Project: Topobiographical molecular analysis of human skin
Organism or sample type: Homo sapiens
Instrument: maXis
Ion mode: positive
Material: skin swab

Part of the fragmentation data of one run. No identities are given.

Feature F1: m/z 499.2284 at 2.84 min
strong (>30%): 337.1023
medium (5-30%): 181.0485 185.1179 197.0563 209.1535 245.1171 301.1124 338.1047 343.1017 344.1070 346.1023 347.1054 383.1273 410.1955 419.1533 447.2061 457.3224 474.5275 475.2554
weak (<5%): 168.0700 186.1241 202.7823

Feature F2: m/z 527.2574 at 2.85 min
strong (>30%): 365.1353 366.1396
medium (5-30%): 117.0698 137.0569 173.0237 181.0458 185.1123 193.0856 267.1508 281.1285 292.0905 302.1138 325.0934 327.1579 359.0558 363.1398 367.1402 435.1713 436.1299 446.7228 453.0947 515.5601

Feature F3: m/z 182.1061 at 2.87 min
strong (>30%): 163.1317
medium (5-30%): 107.0702 141.9574 164.1345 182.1037
weak (<5%): 93.0700 95.0812 97.9661 123.0415 126.0399 129.0644 131.0369 133.0129 138.0608 139.0742 142.9483 154.0745 159.9704 165.0884 165.1216 169.0664 180.0714

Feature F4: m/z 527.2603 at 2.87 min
strong (>30%): 365.1349 366.1385
medium (5-30%): 108.0191 181.0523 188.0822 199.0625 207.0999 285.0926 294.9825 297.0348 300.1335 301.1006 313.1113 327.1617 342.1010 367.1324 368.1542 379.0329 385.0639 392.6776 401.1339 471.0908

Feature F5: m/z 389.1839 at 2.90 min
strong (>30%): 389.1815
medium (5-30%): 149.0191 161.0568 171.0318 173.0326 191.0769 201.0421 209.0442 213.1287 215.0661 221.1142 227.0597 247.0894 249.0673 251.0517 263.0842 266.0880 271.1679 288.9661 297.0519 313.1148 340.0998

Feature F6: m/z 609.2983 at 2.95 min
strong (>30%): 267.1539
medium (5-30%): 167.0689 207.0628 209.0443 213.0880 265.1416 268.1580 279.1320 290.2451 293.1385 293.1687 297.1685 365.1339 366.1332 367.2088 430.2293 475.1082 521.1414 592.9634
weak (<5%): 299.9235 462.2221 473.2422

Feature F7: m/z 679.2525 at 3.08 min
strong (>30%): 337.1033 365.1324
medium (5-30%): 337.1536 338.1057 366.1350
weak (<5%): 107.0481 166.0938 197.0144 255.0263 259.0617 338.7188 364.3645 366.2013 367.1310 368.1656 369.1504 396.2075 403.1392 445.4294 499.2236 501.1444 526.0681

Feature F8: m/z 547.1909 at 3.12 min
strong (>30%): 337.1034
medium (5-30%): 181.0470 199.0556 233.0777 335.1740 338.1068 339.1103 343.1020 526.9839 545.2784
weak (<5%): 127.0329 155.0705 181.0865 186.0454 193.0883 215.0718 231.0683 379.1411 511.3208 517.9689 527.0352 527.9896

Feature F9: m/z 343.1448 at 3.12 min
strong (>30%): 105.0327 163.0743
medium (5-30%): 106.0384 115.0927 137.0574 164.0792 181.0493 292.1210 325.1615 327.1794
weak (<5%): 131.0778 135.0776 165.0779 177.0877 182.0543 232.0515 268.0806 285.0723 293.0800 299.0356 303.0232 341.1877

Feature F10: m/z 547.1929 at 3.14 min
strong (>30%): 337.1031 338.1057
medium (5-30%): 179.0045 181.0441 233.0773 339.1026 343.0934 357.1407 369.1007 526.0178 526.9924
weak (<5%): 125.0609 143.1028 153.0544 234.0720 277.0134 283.0289 295.0438 321.9241 374.9563 418.1052 534.4965

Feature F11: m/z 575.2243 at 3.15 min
strong (>30%): 365.1343 366.1373
medium (5-30%): 233.0775 381.0432
weak (<5%): 125.0175 163.0053 198.0119 211.0352 211.1074 218.9877 239.1279 247.0600 267.2794 287.1809 308.0797 320.1048 323.1140 326.0332 362.8783 368.1494 528.1631 552.9795

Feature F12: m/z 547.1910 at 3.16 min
strong (>30%): 337.1031
medium (5-30%): 181.0449 233.0763 234.0790 335.1802 338.1066 399.1095
weak (<5%): 105.0315 140.0441 182.0513 185.0840 245.0298 250.9093 285.1562 286.1711 295.1974 299.1285 337.1825 383.1155 453.4840 511.9909 525.2384

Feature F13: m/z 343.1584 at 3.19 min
strong (>30%): 105.0323 163.0745
medium (5-30%): 105.0661 117.0676 122.1004 137.0138 137.0587 164.0766 181.0460 215.9094 235.1021 276.7355 289.1451 296.0930
weak (<5%): 108.0191 138.0584 145.0955 157.0859 199.0595 229.0448 246.1203 265.0121

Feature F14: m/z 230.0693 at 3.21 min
strong (>30%): 105.0314 149.0586 211.0962 230.0688
medium (5-30%): 106.0339 123.1153 150.0615 179.0017 212.0967
weak (<5%): 91.0631 95.0482 107.0460 123.0447 143.1039 148.8895 157.0749 160.9924 180.9956 183.0690 207.8874 212.1291 228.2302

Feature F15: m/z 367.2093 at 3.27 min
strong (>30%): 365.1337
medium (5-30%): 365.1876 367.2079
weak (<5%): 93.0719 158.9743 165.0525 171.0913 185.0786 195.0974 207.1027 220.1071 235.1418 243.0988 249.1456 251.1220 252.1232 287.1304 307.1033 309.1554 335.1788 347.3091 361.1042

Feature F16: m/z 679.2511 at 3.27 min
strong (>30%): 337.1041 365.1351 366.1382
medium (5-30%): 107.0490 338.1093 339.1031 351.2178 365.1909 385.1183 457.6979 465.2745
weak (<5%): 151.0735 185.9451 189.1333 207.1313 229.1020 367.1394 434.6777 473.2895 531.3205 622.3912 637.3250

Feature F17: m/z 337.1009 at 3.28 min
strong (>30%): 337.1027
medium (5-30%): 335.1810
weak (<5%): 127.0531 135.1146 143.1052 149.0958 157.0750 206.0855 207.0427 207.0742 207.1142 221.1142 231.0986 232.0940 257.0752 259.1258 259.1674 263.0836 265.2000 279.0623 319.1950 335.2809

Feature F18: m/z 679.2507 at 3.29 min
strong (>30%): 337.1038 365.1334 366.1364
medium (5-30%): 134.9113 140.0818 182.1234 200.1270 227.0364 271.0992 289.1486 338.1082 365.1879 367.1374 408.2530 463.0089 464.7388 475.2381 491.6609 512.5851 517.1730 545.0883 617.7774

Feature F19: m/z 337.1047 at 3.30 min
strong (>30%): 337.1034
medium (5-30%): 335.1809
weak (<5%): 109.9181 181.0427 195.0964 210.1524 211.0757 222.1056 225.1123 234.0517 239.0480 241.2448 243.0670 257.0847 273.1686 278.1397 281.0752 281.1385 315.0597 316.1652 327.1111 335.1306

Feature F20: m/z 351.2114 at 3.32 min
strong (>30%): 351.2141
medium (5-30%): 107.0666 192.0675 193.0607 194.0925 196.0557 203.1250 207.1428 215.0719 226.0459 256.0211 257.1708 273.1851 277.1360 289.1297 307.0094 307.1462 315.2009 322.1214 335.1134 349.1622 349.2400

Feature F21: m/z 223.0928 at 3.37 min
strong (>30%): 223.0917
medium (5-30%): 95.0521 105.0334 105.0702 106.0384 113.0606 117.0904 119.0810 137.0628 140.0206 149.0303 149.0950 161.0996 172.1096 173.1100 175.0485 198.0903 202.1571 203.0932 206.1225 209.0931 212.0734

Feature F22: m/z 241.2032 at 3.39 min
strong (>30%): 241.2024
medium (5-30%): 112.1197 121.0989 123.0822 123.1145 141.0813 143.1076 149.0933 155.1003 163.0727 193.0800 194.1146 197.1232 207.1382 209.1542 218.0708 223.0934 227.1322 230.0690 237.0695 239.0921 239.2386

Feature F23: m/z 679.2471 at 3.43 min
strong (>30%): 337.1058 365.1339
medium (5-30%): 137.0596 151.0362 157.0949 158.0907 159.0847 163.0746 202.1062 301.0573 305.0513 307.2080 311.1863 335.2226 338.1093 355.1897 366.1371 367.1402 425.0776 433.5180 611.2570 652.0449

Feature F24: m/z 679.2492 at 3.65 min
strong (>30%): 337.1030 365.1357 366.1360
medium (5-30%): 232.1152 338.1063 339.1872 367.1444 392.6696 478.1681 655.3897
weak (<5%): 103.0563 109.0651 131.0892 183.1390 231.0574 265.1385 281.1552 340.1474 446.2943 547.1976 584.1512 630.3876

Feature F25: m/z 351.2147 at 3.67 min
strong (>30%): 351.2132
medium (5-30%): 349.1944 349.2372
weak (<5%): 123.0744 123.1153 126.0556 133.0840 145.1040 155.1078 167.0997 177.1249 195.0993 201.0393 201.0901 223.0757 224.0715 245.1483 263.0869 272.0920 299.1665 317.2197 349.2758

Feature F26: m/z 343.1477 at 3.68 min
strong (>30%): 105.0329 163.0740
medium (5-30%): 106.0364 116.0524 123.0734 125.0931 150.1075 151.0516 158.9318 164.0801 171.1096 189.1279 211.1643 229.1473 248.9544 253.1503 267.1170 283.1624 307.2220 309.1628 311.2100 341.2643

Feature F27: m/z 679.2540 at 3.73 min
strong (>30%): 337.1035 365.1344
medium (5-30%): 127.0800 187.1073 305.8505 338.1064 366.1376 367.1379 381.8625 413.2454 518.9606 533.9868
weak (<5%): 199.1775 351.2156 399.1375 422.4952 497.1647 529.3109 540.6460 599.8774 611.4095 641.3872

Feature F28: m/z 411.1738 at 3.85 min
strong (>30%): 217.0825 218.0859
medium (5-30%): 124.0879 149.0618 155.1102 159.1223 175.1459 188.9776 200.8111 209.0731 221.1177 221.1556 222.0701 222.1542 255.0868 273.2344 279.0125 292.0770 297.1856 307.1558 333.1655 374.2210

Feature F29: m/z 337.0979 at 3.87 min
strong (>30%): 335.2231
medium (5-30%): 111.0277 125.0553 127.1091 128.9899 143.1052 149.8250 151.0736 174.0557 195.0659 197.1205 202.1515 209.1564 212.2038 260.0162 286.9823 293.1733 320.1833 321.1481 335.1806

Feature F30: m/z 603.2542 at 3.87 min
strong (>30%): 365.1349
medium (5-30%): 261.1078 366.1382
weak (<5%): 91.0510 101.0200 129.0644 159.1198 171.0862 179.1042 195.0798 200.1158 238.9559 251.0732 254.1572 260.0739 273.1063 289.1406 309.0682 325.1114 431.2046 483.2945 586.3686

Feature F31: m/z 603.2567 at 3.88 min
strong (>30%): 365.1335 366.1365
medium (5-30%): 161.0958 229.0600 261.1067 305.1415 365.1923
weak (<5%): 107.0522 131.0870 199.1270 217.0796 262.1087 271.1482 279.0954 283.1689 317.6871 366.4319 367.1097 367.1419 377.2312 596.1822 600.6663

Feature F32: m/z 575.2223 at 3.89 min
strong (>30%): 337.1029
medium (5-30%): 117.0719 221.0964 261.1079 262.1214 297.2095 337.2041 338.1083 339.1100 365.1346 466.5621 532.5129 533.3344
weak (<5%): 160.9911 163.0703 185.1165 257.0720 267.1494 269.0832 337.1595 540.7152 550.1921

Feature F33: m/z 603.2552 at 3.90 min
strong (>30%): 365.1358 366.1353
medium (5-30%): 175.1169 261.1096 367.1361 380.2103 393.2568 585.4876
weak (<5%): 129.0689 203.0797 234.1460 277.1756 302.1863 309.1015 347.2906 357.1370 377.1385 402.1338 459.7972 534.1702 562.0348 570.3371

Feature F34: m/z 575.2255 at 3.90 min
strong (>30%): 337.1038
medium (5-30%): 115.0729 137.0884 142.9982 244.1841 259.0947 259.1577 261.1157 267.1234 273.0569 279.1950 294.9106 303.0890 312.1655 335.0187 335.1807 338.1057 347.2016 365.1315 366.1391 481.2466 535.1586

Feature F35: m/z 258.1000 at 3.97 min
strong (>30%): 105.0323 163.0744 239.1265 258.0997
medium (5-30%): 164.0772 179.0004 240.1286
weak (<5%): 91.0517 106.0360 112.9886 117.0877 145.1194 165.0815 172.0313 181.0463 197.0093 215.0194 217.0871 221.1613 238.1500 241.1296 256.1100

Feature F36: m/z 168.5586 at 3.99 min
strong (>30%): 99.0430 101.0222 105.0328 107.0836 111.0428 115.0065 117.0697 125.0943
medium (5-30%): 105.0030 106.0343 111.0046 125.9841 133.0151 135.0770 139.9759 141.0600 143.1004 148.0430 153.0863 157.0504 166.0531 167.0585

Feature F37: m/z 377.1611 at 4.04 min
strong (>30%): 258.0993
medium (5-30%): 195.0963 197.0143 197.0810 215.0195 259.1026 260.0993 277.0740 295.0868
weak (<5%): 105.0316 131.0846 133.0197 160.9910 179.0020 195.0519 206.0939 278.0773 296.0934 304.1593 341.2407 357.1631 375.1706

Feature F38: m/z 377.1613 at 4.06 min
strong (>30%): 258.1000
medium (5-30%): 105.0308 197.0078 259.1047 277.0754 295.0847
weak (<5%): 125.0908 137.0977 141.1103 142.0440 160.9945 164.1113 195.1213 197.0786 215.0206 230.0479 234.1550 260.0930 264.0098 314.1040 334.0377 375.2242

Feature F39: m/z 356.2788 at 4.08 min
strong (>30%): 356.2780
medium (5-30%): 163.0772 201.1210 210.1005 235.1235 238.1053 261.1973 272.1443 305.1750 316.0627 327.6867 331.0676 341.0610 353.2246 354.2319
weak (<5%): 93.0700 118.0851 181.0812 215.0166 227.1652 315.0879 323.1784

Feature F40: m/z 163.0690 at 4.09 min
strong (>30%): 105.0329
medium (5-30%): 106.0364 115.0500 117.0676 117.9361 129.0666 132.0516 145.9254 147.0274 151.0662

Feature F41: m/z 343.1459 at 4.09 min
strong (>30%): 105.0327 163.0740
medium (5-30%): 106.0378 108.0191 113.0923 115.0500 164.0783 171.0913 175.1116 181.0812 201.1013 208.1311 225.1142 243.1755 291.1893 310.1945 311.2196 313.1323 314.2027 327.0716 341.2629 341.2886

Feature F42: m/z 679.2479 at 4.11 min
strong (>30%): 337.1036 365.1351 366.1385
medium (5-30%): 105.0674 135.0429 151.0735 195.0936 219.1349 283.1555 301.0917 333.1618 338.1064 349.1880 353.2335 361.1156 367.1398 384.2722 441.2543 443.1909 637.0390 670.7324 677.3062

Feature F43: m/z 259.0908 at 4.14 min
strong (>30%): 93.0719 101.0559 105.0324 105.0671 106.0353 131.1075 133.8787 139.0718 141.0884 163.0792 165.1599 167.1434 169.0586 225.1501 227.1143 252.1208 259.0869
medium (5-30%): 117.0870 173.0603 181.1160 257.2186 257.2473

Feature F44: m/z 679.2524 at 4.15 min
strong (>30%): 337.1047 365.1342
medium (5-30%): 107.0892 155.0681 163.0815 191.0961 228.1642 334.1750 337.1782 338.1031 366.1345 374.9333 395.2227 399.2486 409.2538 411.1745 458.1958 484.1339 490.8060 495.1850 596.5560 604.6978

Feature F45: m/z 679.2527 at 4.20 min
strong (>30%): 337.1031 365.1358
medium (5-30%): 135.1168 161.0654 177.1062 228.0829 277.1622 285.1092 295.2076 312.9422 321.1906 323.1854 338.1021 347.0681 366.1375 465.7634 531.1921 557.7067 643.1955 677.3926
weak (<5%): 239.0940 250.1036

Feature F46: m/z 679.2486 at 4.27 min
strong (>30%): 337.1026 365.1352
medium (5-30%): 167.1100 274.1323 299.7100 323.1963 326.6834 335.1753 338.1094 349.1196 356.9455 360.1642 366.1373 367.1448 402.3373 414.9971 446.9455 477.3049 582.6625 590.6755 609.3415 677.3893

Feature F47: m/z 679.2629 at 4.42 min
strong (>30%): 337.1027 365.1344
medium (5-30%): 338.1034 366.1380 366.1752
weak (<5%): 141.0954 179.1148 202.1265 217.0795 231.1227 335.1921 339.1109 350.1530 352.2208 367.1440 402.8917 427.1048 470.0469 479.2206 543.2330 618.5038 630.7120

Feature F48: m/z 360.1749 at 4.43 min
strong (>30%): 163.0745
medium (5-30%): 105.0324 164.0773 343.2527
weak (<5%): 89.9887 106.0343 162.0169 162.9647 177.0877 184.1412 235.1219 245.1855 258.1025 279.1983 282.1728 289.1857 300.0542 313.2202 313.8891 334.0623 335.1169 358.3854

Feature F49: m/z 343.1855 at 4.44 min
strong (>30%): 105.0323 163.0740
medium (5-30%): 105.0682 123.0756 125.0909 142.0654 164.0796 165.0781 170.1123 183.1471 191.0686 192.1033 223.1409 234.0973 243.1581 267.0162 277.1392 291.1500 301.2263 309.2066 319.0919 327.2190

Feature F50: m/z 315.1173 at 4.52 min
strong (>30%): 105.0323 149.0590
medium (5-30%): 106.0385 130.0465 150.0600 167.9257 169.1052 177.0931 217.1587 238.2158 247.0351 254.8645 256.0528 261.1855 264.2103 277.1889 278.1895 279.1951 280.1860 281.1585 313.2626 313.3365

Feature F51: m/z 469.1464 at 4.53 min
strong (>30%): 469.1444
medium (5-30%): 261.1120
weak (<5%): 105.0764 139.1094 141.0908 180.1061 211.0989 221.1527 233.0765 277.1228 289.2033 311.1549 334.0880 346.1469 352.1203 353.0648 353.1582 355.2011 465.1419 466.1286 467.1809 467.2627

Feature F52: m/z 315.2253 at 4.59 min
strong (>30%): 105.0327 149.0583
medium (5-30%): 150.0640 163.0739 177.0947 185.0462 191.1566 198.1155 261.1812 268.1610 313.1615 313.2226
weak (<5%): 136.9883 151.0709 178.0892 255.2233 295.1976 298.1357

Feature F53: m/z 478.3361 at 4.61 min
strong (>30%): 478.3363
medium (5-30%): 123.0778 128.0567 134.0835 177.0560 212.2413 298.2713 315.1761 316.2813 317.2923 318.2898 321.0375 330.0952 367.2086 380.2685 427.1871 442.3089
weak (<5%): 126.0578 318.1586 394.1562 441.2725 476.2223

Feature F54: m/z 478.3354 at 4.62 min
strong (>30%): 316.2843 478.3340
medium (5-30%): 141.0883 146.0479 160.9860 227.0663 247.0725 259.1642 271.1547 271.1972 293.1753 298.2713 317.2856 331.2122 339.6524 362.1590 365.1276 389.1082 420.4337 441.2975 475.2455 476.3000

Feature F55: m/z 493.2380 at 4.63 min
strong (>30%): 273.1667 401.2158 473.2724 493.2386
medium (5-30%): 99.0434 101.0603 105.0682 111.0439 120.0179 201.1150 248.1080 269.1385 273.1094 274.1724 291.1753 348.1061 356.1982 402.2159 403.2189 457.2599 474.2827 491.2128

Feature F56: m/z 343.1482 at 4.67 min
strong (>30%): 105.0324 163.0737
medium (5-30%): 106.0353 164.0794 165.0775 307.2220 341.1809
weak (<5%): 125.0953 142.0796 151.1151 184.0819 185.0786 188.1503 227.1113 234.2312 250.1856 263.1255 269.1386 287.9700 313.0339 331.2739 338.1995

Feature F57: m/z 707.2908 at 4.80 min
strong (>30%): 365.1342
medium (5-30%): 97.0278 128.0725 138.0165 143.0529 182.1101 216.0761 237.1461 239.0573 243.0950 245.1389 285.0658 337.0999 339.1655 366.1380 369.9188 389.2458 396.1601 455.7776 473.2985 473.8436 523.1903

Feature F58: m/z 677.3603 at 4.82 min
strong (>30%): 337.1041 365.1348
medium (5-30%): 335.2177 336.2165 338.1040 366.1383 383.2519 395.1793 399.2288 475.2727 675.3531
weak (<5%): 159.0772 236.1337 276.1538 317.1771 333.0602 334.2405 338.2214 366.2023 511.2581 656.5914 660.9544

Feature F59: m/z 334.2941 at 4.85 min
strong (>30%): 149.0587 332.3154
medium (5-30%): 95.0831 103.0503 105.0339 130.0873 139.1140 150.0625 186.1512 189.1142 191.1016 209.1564 215.0252 225.1292 245.1389 251.1046 275.0811 278.0734 298.2799 316.2867 327.3198 334.2930

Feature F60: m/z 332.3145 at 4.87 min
strong (>30%): 149.0587 332.3142
medium (5-30%): 105.0326 111.0801 139.1106 143.0648 150.0576 165.1650 194.9922 264.1359 268.1024 269.2071 270.2786 293.1857
weak (<5%): 106.0355 122.9234 145.1100 151.0626 154.1584 191.1071 259.1738 261.1170
